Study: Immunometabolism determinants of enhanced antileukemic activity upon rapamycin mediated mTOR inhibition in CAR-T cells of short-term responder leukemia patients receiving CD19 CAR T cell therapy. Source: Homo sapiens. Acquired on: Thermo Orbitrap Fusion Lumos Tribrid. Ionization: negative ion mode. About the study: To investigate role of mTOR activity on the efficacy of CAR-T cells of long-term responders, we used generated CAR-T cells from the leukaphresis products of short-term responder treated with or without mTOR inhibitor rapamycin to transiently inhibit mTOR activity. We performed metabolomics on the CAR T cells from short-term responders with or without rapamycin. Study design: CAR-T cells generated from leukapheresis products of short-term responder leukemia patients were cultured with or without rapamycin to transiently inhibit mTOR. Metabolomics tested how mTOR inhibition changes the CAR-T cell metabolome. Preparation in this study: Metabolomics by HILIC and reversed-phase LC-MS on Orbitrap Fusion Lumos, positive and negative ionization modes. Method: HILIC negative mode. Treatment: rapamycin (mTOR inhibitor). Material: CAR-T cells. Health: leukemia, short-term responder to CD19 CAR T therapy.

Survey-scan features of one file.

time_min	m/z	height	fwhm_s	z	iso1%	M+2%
0.06	127.001	3.7e5	3	-	-	-
0.06	389.291	3.3e5	2	1	23	-
0.06	123.902	3.2e5	5	-	-	-
0.06	121.944	3.2e5	4	-	-	-
0.06	305.082	2.4e5	2	-	-	-
0.06	213.056	2.0e5	3	-	-	-
0.06	170.833	1.9e5	2	-	-	-
0.06	154.928	1.5e5	11	-	-	-
0.06	319.094	1.3e5	2	-	-	-
0.06	313.192	1.1e5	2	-	-	-
0.06	125.900	1.1e5	5	-	-	-
0.06	124.007	1.1e5	2	-	-	-
0.06	215.051	9.6e4	4	-	-	-
0.06	168.836	8.2e4	2	-	-	-
0.06	172.830	6.6e4	4	-	-	-
0.07	156.991	4.7e5	4	-	-	-
0.07	132.868	4.6e5	15	-	-	-
0.07	134.865	2.9e5	22	-	-	-
0.07	115.077	2.8e5	5	-	-	-
0.07	369.997	2.7e5	8	1	17	-
0.07	151.071	2.7e5	11	-	-	-
0.07	387.026	2.0e5	3	-	-	-
0.07	157.123	1.8e5	7	-	-	-
0.07	241.217	1.7e5	6	-	-	-
0.07	447.271	1.7e5	3	-	-	-
0.07	174.887	1.7e5	15	-	-	-
0.07	280.979	1.6e5	2	-	-	-
0.07	208.935	1.6e5	4	-	-	-
0.07	194.989	1.6e5	3	-	-	-
0.07	341.223	1.5e5	3	-	-	-
0.07	129.092	1.3e5	6	-	-	-
0.07	157.012	1.2e5	6	-	-	-
0.07	327.987	1.2e5	4	-	-	-
0.07	136.863	1.2e5	11	-	-	-
0.07	419.239	1.2e5	3	-	-	-
0.07	197.963	1.1e5	4	-	-	-
0.07	210.931	1.1e5	8	-	-	-
0.07	199.170	1.1e5	6	-	-	-
0.07	283.283	9.5e4	6	-	-	-
0.07	169.012	9.3e4	3	-	-	-
0.07	146.025	8.9e4	49	-	-	-
0.07	124.122	8.4e4	15	-	-	-
0.07	154.996	8.2e4	5	-	-	-
0.07	283.249	8.1e4	4	-	-	-
0.07	173.053	8.1e4	5	-	-	-
0.07	309.205	7.9e4	2	-	-	-
0.07	213.186	7.7e4	12	-	-	-
0.07	260.976	7.7e4	8	-	-	-
0.07	289.087	7.2e4	2	-	-	-
0.07	270.252	7.2e4	8	-	-	-
0.07	171.139	6.8e4	10	-	-	-
0.07	116.035	6.7e4	55	-	-	-
0.07	351.252	6.7e4	2	-	-	-
0.07	165.075	6.3e4	5	-	-	-
0.07	77.055	6.1e4	11	-	-	-
0.07	86.025	5.9e4	39	-	-	-
0.07	272.883	5.8e4	4	-	-	-
0.07	88.049	5.8e4	3	-	-	-
0.07	176.884	5.7e4	11	-	-	-
0.07	501.135	5.6e4	3	-	-	-
0.07	71.014	4.9e4	57	-	-	-
0.07	203.047	4.7e4	5	-	-	-
0.07	185.155	4.6e4	7	-	-	-
0.07	312.299	4.5e4	7	-	-	-
0.07	153.031	4.3e4	47	-	-	-
0.07	126.020	4.2e4	25	-	-	-
0.07	201.020	4.1e4	10	-	-	-
0.08	194.906	4.4e5	6	-	-	-
0.08	72.993	4.1e5	53	-	-	-
0.08	379.252	2.3e5	6	-	-	-
0.08	178.973	2.3e5	12	-	-	-
0.08	257.947	2.2e5	38	-	-	-
0.08	375.179	1.8e5	54	-	-	-
0.08	351.221	1.6e5	4	-	-	-
0.08	143.108	1.4e5	7	-	-	-
0.08	299.006	1.0e5	10	-	-	-
0.08	299.958	8.0e4	31	-	-	-
0.08	170.007	7.8e4	5	-	-	-
0.08	283.246	7.7e4	14	-	-	-
0.08	368.242	6.7e4	3	-	-	-
0.08	159.986	6.4e4	4	-	-	-
0.08	243.968	4.9e4	45	-	-	-
0.08	164.021	4.9e4	11	-	-	-
0.08	393.172	4.8e4	6	-	-	-
0.09	198.932	1.4e5	6	-	-	-
0.09	157.971	8.1e4	6	-	-	-
0.09	212.911	6.8e4	20	-	-	-
0.09	283.279	4.8e4	6	-	-	-
0.09	276.943	4.7e4	13	-	-	-
0.10	201.906	5.0e5	8	-	-	-
0.10	115.004	4.8e5	23	1	9	-
0.10	236.971	2.7e5	17	-	-	-
0.10	216.854	2.4e5	53	-	-	-
0.10	96.960	2.2e5	22	-	-	-
0.10	243.917	1.7e5	6	-	-	-
0.10	141.023	9.8e4	8	-	-	-
0.10	85.030	7.0e4	44	-	-	-
0.10	316.979	5.9e4	7	-	-	-
0.10	146.046	5.4e4	21	-	-	-
0.10	94.972	5.4e4	14	-	-	-
0.10	202.906	4.5e4	5	-	-	-
0.10	259.865	4.5e4	7	-	-	-
0.10	208.984	4.4e4	11	-	-	-
0.10	171.028	4.4e4	14	-	-	-
0.10	338.964	4.1e4	10	-	-	-
0.11	160.936	2.8e5	54	-	-	-
0.11	161.914	2.6e5	52	-	-	-
0.11	231.979	2.3e5	15	-	-	-
0.11	256.846	1.4e5	8	-	-	-
0.11	135.895	1.1e5	19	-	-	-
0.11	195.906	7.6e4	8	-	-	-
0.11	235.974	7.0e4	7	-	-	-
0.11	225.995	4.7e4	6	-	-	-
0.11	128.983	4.7e4	49	-	-	-
0.11	244.965	4.2e4	14	-	-	-
0.11	232.764	4.1e4	40	-	-	-
0.11	192.959	4.0e4	14	-	-	-
0.11	238.969	4.0e4	9	-	-	-
0.11	88.004	1.7e5	23	-	-	-
0.11	254.961	1.2e5	39	-	-	-
0.11	213.038	5.7e4	21	-	-	-
0.11	132.900	5.5e4	41	-	-	-
0.11	74.033	4.5e4	10	-	-	-
0.12	92.975	1.4e5	18	-	-	-
0.12	372.972	1.3e5	53	-	-	-
0.12	174.947	1.0e5	12	-	-	-
0.12	149.945	4.8e4	54	-	-	-
0.12	113.991	4.8e4	19	-	-	-
0.12	393.101	4.0e4	4	-	-	-
0.13	240.970	1.2e5	26	-	-	-
0.13	135.045	9.4e4	62	-	-	-
0.13	242.966	6.6e4	22	-	-	-
0.13	345.943	6.0e4	21	-	-	-
0.13	79.957	4.0e4	18	-	-	-
0.14	122.033	1.2e5	47	-	-	-
0.14	99.009	1.0e5	70	-	-	-
0.14	303.952	9.7e4	14	-	-	-
0.14	202.958	4.0e4	6	-	-	-
0.15	116.933	1.9e5	24	-	-	-
0.15	268.942	1.0e5	15	-	-	-
0.16	243.931	3.6e5	15	-	-	-
0.16	201.026	1.9e5	14	-	-	-
0.16	213.880	8.5e4	19	-	-	-
0.16	219.978	6.0e4	13	-	-	-
0.16	161.936	4.7e4	52	-	-	-
0.16	376.183	4.6e4	28	-	-	-
0.16	235.979	4.1e4	9	-	-	-
0.17	232.975	2.7e5	14	-	-	-
0.17	196.895	9.0e4	14	-	-	-
0.17	181.947	8.4e4	14	-	-	-
0.17	114.920	6.8e4	16	-	-	-
0.17	199.941	6.5e4	15	-	-	-
0.17	177.903	4.4e4	18	-	-	-
0.18	111.009	1.1e5	61	-	-	-
0.18	122.025	7.1e4	63	-	-	-
0.18	255.822	4.1e4	27	-	-	-
0.19	244.433	5.6e4	16	-	-	-
0.20	245.944	1.2e5	13	-	-	-
0.20	141.024	5.1e4	14	-	-	-
0.21	265.929	6.7e4	17	-	-	-
0.21	133.014	5.7e4	56	-	-	-
0.21	242.934	4.8e4	12	-	-	-
0.21	138.971	4.1e4	17	-	-	-
0.23	161.046	4.7e4	54	-	-	-
0.24	88.988	7.9e4	61	-	-	-
0.25	120.057	6.2e4	43	-	-	-
0.27	109.041	4.7e4	58	-	-	-
0.28	158.947	7.5e4	10	-	-	-
0.29	131.035	9.1e4	17	-	-	-
0.29	213.056	8.0e4	5	-	-	-
0.30	181.026	4.9e4	56	-	-	-
0.31	93.009	1.5e5	5	-	-	-
0.31	116.924	1.1e5	3	-	-	-
0.31	112.982	6.7e4	12	-	-	-
0.32	113.994	1.6e5	21	-	-	-
0.32	156.998	8.7e4	59	-	-	-
0.34	287.979	2.0e5	16	-	-	-
0.35	217.108	4.0e4	15	-	-	-
0.36	131.035	9.3e4	9	-	-	-
0.36	158.946	8.4e4	16	-	-	-
0.36	158.946	7.9e4	11	-	-	-
0.37	110.025	5.2e4	60	-	-	-
0.37	198.990	4.3e4	34	-	-	-
0.37	410.162	4.3e4	35	-	-	-
0.38	114.921	8.7e4	25	-	-	-
0.38	351.135	7.7e4	52	-	-	-
0.39	88.015	6.6e4	21	-	-	-
0.39	156.005	6.3e4	59	-	-	-
0.41	111.020	1.0e5	62	-	-	-
0.41	183.004	6.1e4	56	-	-	-
0.42	234.921	5.6e4	52	-	-	-
0.42	292.946	5.2e4	50	-	-	-
0.43	173.004	7.8e4	51	-	-	-
0.45	112.004	7.5e4	60	-	-	-
0.46	88.015	5.9e4	6	-	-	-
0.47	112.990	1.4e5	29	-	-	-
0.47	115.026	5.5e4	54	-	-	-
0.48	221.031	7.3e4	54	-	-	-
0.48	310.902	4.8e4	50	-	-	-
0.49	232.925	2.6e5	57	-	-	-
0.49	288.010	8.6e4	25	-	-	-
0.49	328.168	6.2e4	55	-	-	-
0.49	292.891	5.5e4	52	-	-	-
0.49	270.216	4.0e4	42	-	-	-
0.50	93.009	2.5e5	6	-	-	-
0.50	485.000	5.3e4	52	-	-	-
0.51	298.247	5.1e4	59	-	-	-
0.52	113.994	1.5e5	17	-	-	-
0.52	116.924	1.1e5	6	-	-	-
0.52	112.981	8.2e4	6	-	-	-
0.53	238.913	6.5e4	53	-	-	-
0.55	112.990	1.2e5	9	-	-	-
0.57	83.025	9.8e4	90	-	-	-
0.57	173.082	5.5e4	58	-	-	-
0.57	263.940	4.4e5	60	-	-	-
0.57	341.270	4.6e4	43	-	-	-
0.58	278.185	4.8e4	47	-	-	-
0.59	116.932	1.6e5	9	-	-	-
0.59	158.947	9.0e4	12	-	-	-
0.59	327.164	4.6e4	15	-	-	-
0.59	376.182	4.0e4	13	-	-	-
0.59	144.992	4.0e4	46	-	-	-
0.60	243.180	4.0e4	25	-	-	-
0.61	149.024	4.0e4	47	-	-	-
0.62	288.030	4.1e4	11	-	-	-
0.62	214.145	4.1e4	37	-	-	-
0.63	114.921	7.0e4	9	-	-	-
0.63	217.854	5.9e4	52	-	-	-
0.63	316.890	4.5e4	51	-	-	-
0.69	263.950	4.0e5	53	-	-	-
0.69	256.961	1.4e5	52	-	-	-
0.70	113.994	1.4e5	2	-	-	-
0.70	356.172	9.4e4	54	-	-	-
0.71	285.888	2.3e5	52	-	-	-
0.71	288.024	5.9e4	52	-	-	-
0.72	236.096	7.8e4	44	-	-	-
0.73	116.933	1.6e5	40	-	-	-
0.73	112.989	1.4e5	15	-	-	-
0.73	288.010	8.3e4	18	-	-	-
0.73	172.098	4.3e4	18	-	-	-
0.74	112.989	1.3e5	12	-	-	-
0.74	182.997	4.0e4	9	-	-	-
0.75	265.947	1.5e5	51	-	-	-
0.75	114.920	5.6e4	6	-	-	-
0.76	156.001	1.1e5	61	-	-	-
0.76	323.961	8.8e4	59	-	-	-
0.76	197.093	5.0e4	21	-	-	-
0.76	341.196	4.5e4	29	-	-	-
0.76	327.191	4.3e4	13	-	-	-
0.77	136.991	1.1e5	61	-	-	-
0.78	113.989	2.9e5	68	-	-	-
0.79	105.960	6.2e4	4	-	-	-
0.79	185.046	5.1e4	52	-	-	-
0.79	126.905	5.0e4	54	-	-	-
0.79	98.949	3.0e5	5	-	-	-
0.79	217.108	4.3e4	35	-	-	-
0.80	100.946	1.0e5	4	-	-	-
0.80	287.970	5.3e4	3	-	-	-
0.80	264.951	4.5e4	48	-	-	-
0.80	288.029	4.4e4	5	-	-	-
0.81	239.067	6.5e4	45	-	-	-
0.81	122.084	4.0e4	13	-	-	-
0.83	329.153	7.4e4	48	-	-	-
0.83	296.982	6.3e4	59	-	-	-
0.83	244.976	5.9e4	50	-	-	-
0.83	135.051	4.8e4	10	-	-	-
0.84	285.117	2.0e5	3	-	-	-
0.84	171.078	1.6e5	65	-	-	-
0.84	158.931	7.5e4	16	-	-	-
0.84	441.203	1.6e5	4	-	-	-
0.84	112.992	9.4e4	13	-	-	-
0.84	461.210	9.3e4	3	-	-	-
0.84	489.278	7.9e4	4	-	-	-
0.84	112.993	5.3e4	6	-	-	-
0.84	341.179	4.9e4	39	-	-	-
0.85	283.068	1.3e5	4	-	-	-
0.85	283.119	6.7e4	4	-	-	-
0.85	158.949	4.4e4	16	-	-	-
0.85	207.012	4.3e4	5	-	-	-
0.86	249.023	2.1e5	4	-	-	-
0.86	114.921	5.3e4	6	-	-	-
0.87	113.994	1.5e5	5	-	-	-
0.87	116.924	1.4e5	9	-	-	-
0.88	264.940	7.6e4	58	-	-	-
0.88	120.017	7.3e4	61	-	-	-
0.88	142.944	5.2e4	54	-	-	-
0.89	102.010	4.3e5	3	-	-	-
0.89	405.268	4.7e4	51	-	-	-
0.90	116.933	1.5e5	14	-	-	-
0.90	349.242	1.1e5	4	-	-	-
0.90	162.982	5.4e4	20	-	-	-
0.91	298.130	3.3e5	4	1	18	-
0.91	421.227	2.6e5	4	1	18	-
0.91	258.864	7.5e4	44	-	-	-
0.91	114.921	6.4e4	5	-	-	-
0.91	122.976	6.1e4	59	-	-	-
0.91	335.225	4.4e4	4	-	-	-
0.92	321.211	3.3e5	4	1	18	-
0.92	307.195	2.0e5	4	-	-	-
0.92	116.934	1.5e5	9	-	-	-
0.92	351.221	1.3e5	4	-	-	-
0.92	327.164	4.3e4	18	-	-	-
0.93	290.969	3.5e5	58	1	14	-
0.93	337.205	2.3e5	3	-	-	-
0.93	305.216	6.4e4	55	-	-	-
0.94	279.163	2.9e5	3	-	-	-
0.94	172.991	2.3e5	3	-	-	-
0.94	323.189	1.0e5	3	-	-	-
0.94	165.056	6.5e4	29	-	-	-
0.94	120.020	5.4e4	58	-	-	-
0.94	452.411	4.4e4	42	-	-	-
0.94	200.056	4.4e4	3	-	-	-
0.94	381.374	4.2e4	40	-	-	-
0.94	113.036	4.1e4	55	-	-	-
0.95	179.071	7.8e4	60	-	-	-
0.95	346.260	6.0e4	60	-	-	-
0.95	168.989	5.2e4	2	-	-	-
0.95	283.283	4.5e4	7	-	-	-
0.95	150.002	4.1e4	56	-	-	-
0.96	113.994	1.4e5	5	-	-	-
0.96	381.231	1.1e5	4	-	-	-
0.96	235.065	7.6e4	2	-	-	-
0.96	261.150	5.4e4	3	-	-	-
0.96	257.103	4.0e4	41	-	-	-
0.98	353.200	1.9e5	3	-	-	-
0.98	139.897	1.7e5	55	-	-	-
0.98	703.552	1.2e5	3	-	-	-
0.98	669.297	9.7e4	3	-	-	-
0.98	150.013	8.2e4	5	-	-	-
0.98	226.145	5.9e4	12	-	-	-
0.98	165.031	4.5e4	6	-	-	-
0.99	167.020	2.2e5	9	-	-	-
0.99	173.118	6.0e4	58	-	-	-
0.99	159.103	6.0e4	58	-	-	-
0.99	208.984	4.6e4	44	-	-	-
1.00	77.259	3.9e5	3	-	-	-
1.00	180.957	2.3e5	64	-	-	-
1.00	160.911	9.5e4	57	-	-	-
1.00	173.828	7.9e4	3	-	-	-
1.00	621.179	7.5e4	2	-	-	-
1.00	139.015	7.4e4	60	-	-	-
1.00	185.962	5.8e4	57	-	-	-
1.00	72.000	5.8e4	55	-	-	-
1.00	241.181	5.2e4	57	-	-	-
1.00	278.176	5.2e4	15	-	-	-
1.00	112.040	5.1e4	58	-	-	-
1.00	192.116	4.4e4	3	-	-	-
1.01	77.369	3.2e5	3	-	-	-
1.01	150.009	2.3e5	7	-	-	-
1.01	681.297	1.6e5	5	1	55	-
1.01	459.327	1.2e5	3	-	-	-
1.01	503.127	1.2e5	3	-	-	-
1.01	389.037	1.2e5	3	-	-	-
1.01	409.311	9.4e4	2	-	-	-
1.01	226.109	6.7e4	31	-	-	-
1.01	373.001	6.5e4	2	-	-	-
1.01	210.884	6.2e4	3	-	-	-
1.01	222.077	5.7e4	5	-	-	-
1.02	114.934	4.8e5	7	-	-	-
1.02	353.285	3.9e5	4	1	26	-
1.02	341.966	3.2e5	8	1	19	-
1.02	271.963	1.7e5	11	-	-	-
1.02	239.023	1.2e5	4	-	-	-
1.02	387.097	1.2e5	4	-	-	-
1.02	281.070	1.2e5	3	-	-	-
1.02	465.288	8.8e4	2	-	-	-
1.02	367.300	8.3e4	3	-	-	-
1.02	521.083	8.2e4	3	-	-	-
1.02	729.590	7.5e4	3	-	-	-
1.02	201.077	6.5e4	45	-	-	-
1.03	637.174	4.1e5	4	1	25	-
1.03	227.973	2.7e5	390	-	-	-
1.03	195.045	2.3e5	59	-	-	-
1.03	443.248	2.2e5	4	1	36	-
1.03	225.062	2.1e5	7	-	-	-
1.03	151.006	1.5e5	7	-	-	-
1.03	432.954	1.2e5	38	-	-	-
1.03	206.155	1.1e5	70	-	-	-
1.03	375.024	1.1e5	4	-	-	-
1.03	215.015	7.8e4	66	-	-	-
1.03	270.026	7.2e4	3	-	-	-
1.03	341.073	7.1e4	3	-	-	-
1.03	260.997	6.3e4	10	-	-	-
1.04	265.075	2.8e5	5	-	-	-
1.04	396.218	2.4e5	4	1	38	-
1.04	357.014	2.2e5	5	1	25	-
1.04	196.994	2.2e5	61	-	-	-
1.04	711.307	2.1e5	4	1	38	-
1.04	194.906	2.0e5	2	-	-	-
1.04	353.216	1.7e5	6	-	-	-
1.04	227.005	8.5e4	4	-	-	-
1.04	477.266	6.3e4	3	-	-	-
1.05	671.417	5.0e5	4	1	50	-
1.05	75.962	3.9e5	4	-	-	-
1.05	447.134	2.8e5	10	1	27	-
1.05	183.012	2.7e5	3	-	-	-
1.05	417.211	2.5e5	3	-	-	-
1.05	315.058	2.3e5	9	-	-	-
1.05	379.156	2.3e5	2	-	-	-
1.05	92.022	2.1e5	3	-	-	-
